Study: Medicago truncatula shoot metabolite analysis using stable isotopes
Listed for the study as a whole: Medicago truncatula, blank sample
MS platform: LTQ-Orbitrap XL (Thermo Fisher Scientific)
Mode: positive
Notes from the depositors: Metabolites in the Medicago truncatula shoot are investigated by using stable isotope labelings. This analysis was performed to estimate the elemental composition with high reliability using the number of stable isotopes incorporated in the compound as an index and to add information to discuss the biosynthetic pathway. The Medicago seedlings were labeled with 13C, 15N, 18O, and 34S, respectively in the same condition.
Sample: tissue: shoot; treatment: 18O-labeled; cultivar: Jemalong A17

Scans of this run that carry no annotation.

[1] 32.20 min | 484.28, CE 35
201.11:3 230.96:23 232.02:16 248.91:100 250.07:61 265.09:2 266.07:3 266.84:4 282.09:33 283.12:28 284.16:11 285.15:9 305.07:7 305.95:4 353.10:2 467.35:2

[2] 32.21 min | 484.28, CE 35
230.98:12 232.06:6 233.12:23 248.99:41 250.21:31 251.16:100 266.94:5 268.02:4 268.82:3 282.10:3 283.16:9 284.09:51 285.33:5 286.18:15 304.91:4 306.23:4 306.93:8 343.15:3 361.11:3 378.63:3 393.86:3 394.75:5 398.04:4

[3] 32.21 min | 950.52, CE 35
335.30:6 337.45:43 408.58:15 444.50:28 447.15:14 478.97:11 535.72:43 542.47:29 598.62:12 681.02:24 683.76:57 694.22:75 701.74:20 748.33:10 766.29:22 774.03:100 800.74:20 817.04:24 833.36:63 852.98:14 906.79:57 929.71:64 932.31:49

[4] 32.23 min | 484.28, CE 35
230.95:17 248.96:100 266.81:3 282.09:32 284.10:12 304.82:8 392.54:3 396.01:2

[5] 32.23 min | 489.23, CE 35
287.14:100 357.22:15 387.32:5 401.22:10 431.30:39

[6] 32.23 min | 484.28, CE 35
145.07:3 230.95:16 232.09:11 248.92:100 250.05:56 265.10:4 266.76:5 267.67:2 281.46:2 282.11:31 283.10:18 284.08:9 285.16:9 305.03:8 305.93:4 377.88:4 392.78:3 393.86:4 396.93:3 467.40:4

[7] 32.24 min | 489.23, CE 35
287.17:100 288.15:51 357.22:11 358.29:12 388.34:5 401.20:5 402.25:9 431.31:20 432.28:45

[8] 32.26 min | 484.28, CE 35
230.94:18 248.89:100 266.96:3 282.06:34 284.10:10 304.23:3 304.87:9 392.53:5

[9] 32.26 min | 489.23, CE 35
287.11:100 357.23:15 387.37:5 401.25:10 431.22:38

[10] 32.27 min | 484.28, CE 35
161.02:2 201.23:3 231.00:16 232.07:11 248.96:100 249.95:63 266.94:4 267.93:2 282.05:24 283.07:27 284.02:9 285.23:7 304.92:6 305.74:10 360.09:2 376.94:4 377.88:2 393.39:4 397.10:2 411.22:3 441.41:3 465.63:3 467.42:7

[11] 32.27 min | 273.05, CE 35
199.12:40 200.22:2 201.11:10 215.30:5 217.15:2 227.10:2 229.10:46 230.17:3 231.27:4 243.11:100 244.36:7 245.12:98 246.25:4 255.27:2 273.13:11

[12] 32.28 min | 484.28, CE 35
230.92:17 231.91:7 233.00:26 248.92:85 250.16:51 251.00:100 264.78:3 266.85:5 267.56:3 268.69:5 282.15:11 283.14:18 284.13:50 285.21:7 286.22:18 304.81:10 306.87:8 311.14:4 377.32:4 391.45:3 393.29:3 394.25:6 394.97:7 397.83:3 423.24:3 442.63:4 468.24:5 469.20:5

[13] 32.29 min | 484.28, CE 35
230.99:20 248.95:100 266.16:2 266.87:3 281.61:4 282.22:28 284.08:14 304.19:2 304.88:8 322.68:3 392.57:6 464.97:2 465.98:2

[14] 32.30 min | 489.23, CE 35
287.13:100 357.12:17 387.38:5 401.19:11 431.23:41

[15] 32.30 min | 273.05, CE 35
153.07:2 199.13:35 201.07:12 215.19:4 227.20:2 229.08:43 230.22:4 231.25:5 243.07:100 244.24:5 245.09:95 246.20:5 255.27:4 273.15:9

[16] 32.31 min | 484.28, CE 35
230.37:4 231.11:18 232.06:9 248.26:8 248.97:100 250.00:46 266.31:6 267.20:5 282.01:34 283.12:21 284.20:13 285.21:12 304.25:4 305.00:10 306.10:7 355.18:6 357.30:3 377.73:5 393.83:4 395.46:3 397.16:3 399.08:3 407.31:3 420.96:5 439.26:5 441.14:3 465.53:3 467.25:7

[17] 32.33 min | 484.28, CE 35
231.07:15 248.91:100 249.90:3 266.73:4 282.07:31 284.09:10 304.88:10 352.18:3 392.10:2 392.71:4 464.50:2 465.43:4 466.42:5

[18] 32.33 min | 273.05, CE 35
153.03:4 187.18:2 199.19:41 200.47:4 201.20:11 214.22:2 215.17:6 217.24:4 227.22:3 229.10:42 230.23:6 231.17:9 232.09:3 243.12:100 244.41:9 245.11:94 246.14:3 252.19:3 254.35:3 255.23:8 273.17:13

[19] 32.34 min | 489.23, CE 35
287.10:100 357.11:15 387.36:5 401.29:11 431.36:44 443.32:2 445.47:3

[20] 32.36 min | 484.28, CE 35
217.04:3 218.06:2 230.96:20 248.95:100 264.98:3 266.03:2 266.85:3 282.15:26 284.16:10 305.00:6 350.99:11 352.12:5 352.99:4 392.92:4 437.12:2 441.46:3 463.22:3 464.31:2 465.28:7 466.01:8 467.07:4

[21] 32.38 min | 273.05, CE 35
153.09:10 174.15:3 187.17:7 189.20:2 199.11:44 201.22:11 213.20:2 214.15:3 215.23:9 216.34:4 217.26:4 227.14:6 229.07:48 230.15:15 231.17:21 232.08:11 243.13:100 244.33:9 245.16:93 246.24:5 252.04:18 252.67:3 254.23:8 255.17:17 256.24:4 258.23:3 260.81:14 273.18:23

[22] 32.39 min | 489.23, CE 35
287.20:100 357.10:19 358.08:4 387.42:3 401.28:12 431.24:49 443.36:2 444.39:4 445.30:7 469.16:2 470.64:2 471.35:5

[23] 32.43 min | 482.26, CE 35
145.11:3 149.09:2 193.01:7 230.50:3 231.12:16 248.96:21 265.01:21 315.13:3 351.11:100 374.62:2 384.30:4 463.52:3 464.45:12

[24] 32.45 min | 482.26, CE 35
145.00:2 159.15:3 192.95:7 230.93:22 248.54:4 249.15:21 264.58:8 265.20:19 297.16:4 304.80:3 315.11:4 349.48:2 350.52:17 351.18:100 384.23:6 404.52:2 446.95:3 449.81:3 461.32:2 462.54:2 463.44:4 464.34:9

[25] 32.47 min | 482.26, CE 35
212.99:3 230.97:22 233.13:3 247.21:3 248.92:100 250.09:4 251.00:10 264.94:3 267.06:5 282.15:22 284.29:16 295.27:3 304.82:8 352.10:6 353.02:23 369.16:4 392.53:3 403.22:3 413.57:3 421.28:3 424.42:3 428.36:3 438.41:4 439.42:3 446.46:3 449.37:4 463.72:3 466.35:8

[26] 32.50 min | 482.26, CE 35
144.91:3 153.13:2 192.98:9 203.27:2 212.88:4 217.03:2 231.00:24 249.02:40 264.98:17 283.47:2 288.92:3 307.06:2 314.99:5 350.58:30 351.23:100 353.50:2 384.38:4 385.69:3 396.97:5 409.12:2 409.81:2 422.01:5 444.05:2 447.13:3 461.24:2 463.86:15 464.67:11 465.86:3

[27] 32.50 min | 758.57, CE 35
239.17:7 251.50:6 409.06:9 440.55:10 457.54:5 477.72:6 478.72:6 489.84:8 496.24:8 502.46:26 503.24:10 571.44:7 581.40:6 587.71:7 597.20:6 617.52:9 621.73:6 653.11:6 670.32:15 671.05:7 674.99:6 696.09:11 699.08:7 714.83:32 715.48:100 716.26:6 739.53:22 741.44:20

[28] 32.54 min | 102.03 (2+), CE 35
60.00:100 75.06:4 81.83:77 84.87:2 86.00:13 90.75:41 99.34:2 111.17:2

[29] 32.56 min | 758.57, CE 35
320.19:12 368.43:19 404.33:15 419.06:11 430.03:14 440.77:15 452.32:31 460.19:10 490.64:29 496.46:41 502.66:37 520.39:13 553.42:12 580.44:16 601.74:13 608.37:10 617.14:20 643.18:12 672.52:23 677.54:18 704.05:15 705.56:19 713.91:17 714.54:100 715.63:54 716.99:12 740.25:54 740.97:13

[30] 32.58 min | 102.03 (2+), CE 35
59.93:100 75.04:3 81.83:65 85.09:2 86.09:10 90.71:31 110.94:3

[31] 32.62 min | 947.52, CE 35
313.52:17 383.21:40 411.17:15 441.58:14 442.79:44 443.40:22 520.33:16 601.32:65 605.34:14 609.53:16 619.01:17 625.02:24 630.39:14 683.70:19 758.37:27 761.17:24 771.11:14 785.73:36 801.10:100 816.41:16 829.76:19 839.99:16 843.21:13 857.56:35 903.40:34 927.48:22 929.28:54 930.86:19

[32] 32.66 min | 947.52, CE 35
423.45:30 443.16:31 467.22:48 503.88:37 509.52:58 601.08:21 603.57:20 624.56:20 648.96:55 667.17:26 683.00:62 690.29:19 761.64:38 762.36:39 771.11:54 777.87:20 800.22:26 801.08:27 843.62:89 859.68:32 862.24:75 884.15:16 899.83:37 903.59:100 911.60:36 916.18:19 927.40:31 929.52:56

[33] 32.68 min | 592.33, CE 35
201.05:16 213.07:9 230.94:100 232.10:5 233.14:7 248.92:72 250.03:5 287.08:5 303.09:47 304.36:19 305.18:89 321.08:60 321.92:6 322.88:21 336.89:7 338.90:67 339.95:5 354.92:6 356.27:11 357.00:48 358.25:7 392.75:8 554.96:6 556.13:6 572.48:24 573.43:29 574.11:19 574.79:72

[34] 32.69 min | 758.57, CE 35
281.03:38 305.72:20 341.44:18 414.12:24 496.36:61 502.62:100 562.12:19 596.62:30 597.93:23 605.17:19 612.23:25 617.52:27 618.65:24 627.33:22 659.83:30 660.96:27 672.31:18 695.35:74 699.29:34 700.41:23 701.30:20 712.72:44 714.49:85 715.41:71 726.38:30 737.35:35 738.67:43 740.36:66

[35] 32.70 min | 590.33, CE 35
200.94:10 213.07:5 230.55:7 231.20:47 233.08:6 248.98:48 265.02:10 286.46:5 300.50:5 303.13:52 304.99:45 319.22:15 321.09:26 322.82:16 337.00:20 338.99:29 355.05:33 356.84:9 409.38:6 448.55:6 475.56:4 503.78:5 529.61:5 531.34:6 554.61:18 558.94:6 571.10:11 572.58:100

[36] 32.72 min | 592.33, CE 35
201.12:10 212.99:11 230.98:93 231.94:7 233.03:6 248.36:7 248.98:67 251.11:7 303.04:45 304.50:26 305.14:100 306.03:6 307.14:5 321.00:75 322.08:10 322.90:37 336.91:6 338.35:18 339.04:61 341.08:5 355.10:7 356.86:69 392.87:13 556.70:9 572.18:9 572.82:20 573.67:33 574.65:82

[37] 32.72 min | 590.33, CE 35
187.30:4 195.11:4 201.06:5 230.01:4 231.12:71 248.77:30 282.76:6 287.45:4 293.04:6 303.03:54 305.11:17 318.29:4 319.33:11 321.22:29 322.97:18 336.30:4 337.07:19 338.72:27 354.58:16 355.57:4 356.94:25 373.33:9 392.66:9 482.95:4 484.88:4 554.98:16 572.00:59 572.72:100

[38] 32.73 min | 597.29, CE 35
182.90:18 200.09:6 213.17:3 214.13:8 227.09:8 229.14:15 243.08:12 271.06:14 272.05:12 287.19:5 289.09:77 291.18:4 303.91:100 305.14:12 319.14:64 321.20:4 345.20:8 347.12:29 361.16:8 363.22:17 375.18:27 391.36:3 405.40:8 433.21:29 449.31:8 491.11:34 553.28:4 578.54:4

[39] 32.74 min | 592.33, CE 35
182.87:15 214.06:14 227.23:15 231.01:17 240.99:12 243.11:13 248.85:13 271.09:19 271.98:18 287.15:80 301.98:100 303.09:11 305.14:13 306.09:15 317.21:74 321.08:13 345.33:37 357.89:12 361.21:16 373.18:43 403.26:12 431.17:23 447.27:13 489.07:24 533.28:14 549.31:17 575.25:37 575.97:17

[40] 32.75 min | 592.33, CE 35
201.06:14 212.99:4 230.97:66 232.18:6 233.12:4 248.87:55 249.95:5 250.94:4 301.96:3 303.13:30 305.01:100 306.08:5 321.04:49 322.25:11 322.93:22 337.00:3 338.32:11 338.99:45 341.02:5 354.91:4 356.24:9 356.97:38 392.21:6 556.24:3 557.00:9 572.90:12 573.95:35 574.79:47

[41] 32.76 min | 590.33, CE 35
201.05:9 231.04:41 233.13:7 249.17:24 265.16:13 289.14:6 303.09:56 305.22:36 319.19:40 321.15:35 324.79:10 337.02:52 338.58:15 339.32:19 354.33:13 355.07:7 357.03:33 379.46:7 421.58:6 449.29:8 527.26:6 545.51:8 551.37:8 554.97:8 572.67:100 573.37:26 579.48:7 581.93:10

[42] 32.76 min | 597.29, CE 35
182.96:17 200.02:9 201.18:5 213.09:6 213.98:7 227.14:7 229.16:23 243.05:14 271.10:15 272.11:14 287.09:7 289.12:82 291.25:5 303.26:15 303.96:100 305.06:19 319.09:72 345.26:8 347.20:31 361.27:11 363.28:17 375.23:35 391.23:5 405.39:9 433.19:34 449.30:6 491.08:41 553.30:5

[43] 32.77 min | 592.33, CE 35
182.88:16 213.14:8 227.14:30 231.02:12 232.04:10 243.23:8 249.28:11 271.12:14 272.06:20 287.19:70 301.92:100 303.09:20 304.41:8 305.21:13 317.14:59 339.08:8 340.04:10 345.25:30 356.85:13 359.23:9 361.17:12 373.27:35 431.26:31 447.27:9 489.12:41 549.46:17 574.73:9 575.57:32

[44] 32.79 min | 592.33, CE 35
200.99:11 213.06:5 230.98:81 232.09:7 233.06:9 248.96:66 251.00:6 264.89:5 287.14:6 303.04:53 304.35:16 305.13:100 321.18:68 322.15:8 322.87:32 337.14:5 338.39:15 339.04:65 339.96:6 341.00:6 356.82:71 392.77:8 430.96:8 556.82:11 572.43:15 573.06:6 573.86:34 574.80:62

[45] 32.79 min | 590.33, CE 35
213.03:6 230.92:42 248.75:14 277.30:6 282.95:12 303.03:49 305.20:36 316.60:9 319.07:17 321.10:21 322.97:11 336.88:17 339.14:13 354.87:22 357.02:10 404.53:7 421.31:9 460.33:8 465.52:12 478.11:6 504.27:5 516.15:6 530.85:6 545.64:6 546.28:6 557.75:7 571.81:26 572.84:100

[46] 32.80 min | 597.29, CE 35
182.27:3 182.97:13 200.04:6 201.06:3 214.07:7 227.16:8 229.14:13 243.08:10 271.14:14 272.04:8 287.17:4 289.09:65 291.16:4 303.91:100 305.09:12 317.15:3 319.12:64 321.13:3 345.30:8 347.19:29 361.16:8 363.26:15 375.15:27 391.24:3 405.34:9 433.33:23 449.19:7 491.16:30

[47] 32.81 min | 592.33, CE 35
182.76:8 214.13:10 227.22:21 231.03:14 240.99:6 243.19:5 271.20:11 272.10:9 287.07:65 301.93:100 303.25:9 305.18:11 305.99:11 317.11:42 321.02:6 323.15:5 339.11:9 345.16:34 359.13:6 361.12:20 373.20:32 403.32:8 431.16:15 447.47:11 489.18:45 549.47:17 575.48:35 576.25:6

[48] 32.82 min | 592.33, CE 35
201.07:10 213.15:6 230.98:82 232.18:10 233.07:7 248.93:69 249.97:5 250.98:7 303.05:49 304.30:17 305.11:100 306.09:6 321.05:60 322.14:10 322.91:31 337.04:9 338.31:12 338.96:54 341.03:5 356.84:65 392.97:6 431.02:5 485.03:5 556.88:6 571.88:6 572.70:12 573.58:32 574.71:73

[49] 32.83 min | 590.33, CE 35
201.02:7 212.97:8 230.97:78 248.93:46 251.24:7 265.02:5 287.33:7 302.96:56 305.07:52 307.00:6 319.17:20 321.06:47 322.96:16 337.09:24 338.98:38 355.02:18 356.87:26 392.79:10 410.91:4 428.93:8 460.33:5 524.71:4 525.43:4 529.35:4 545.46:6 554.62:9 572.26:87 572.92:100

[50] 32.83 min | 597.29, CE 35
183.04:15 200.08:7 201.12:4 213.12:5 214.16:7 227.17:7 229.11:18 243.13:14 271.19:19 272.14:11 287.10:6 289.11:71 291.22:4 301.90:5 303.94:100 305.15:17 319.07:58 321.28:4 345.31:8 347.13:28 361.34:6 363.31:12 375.19:26 405.43:8 433.25:26 449.33:10 491.14:37 553.45:7

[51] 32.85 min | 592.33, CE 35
182.76:15 214.09:20 227.15:33 230.64:18 231.24:14 271.09:17 272.03:17 287.04:45 289.26:18 302.12:80 303.11:17 304.19:14 305.17:20 306.04:23 317.13:65 321.14:19 322.41:22 338.91:21 339.95:16 345.37:24 373.19:26 403.29:18 431.42:33 489.17:41 549.47:21 574.50:16 575.43:100 576.11:25
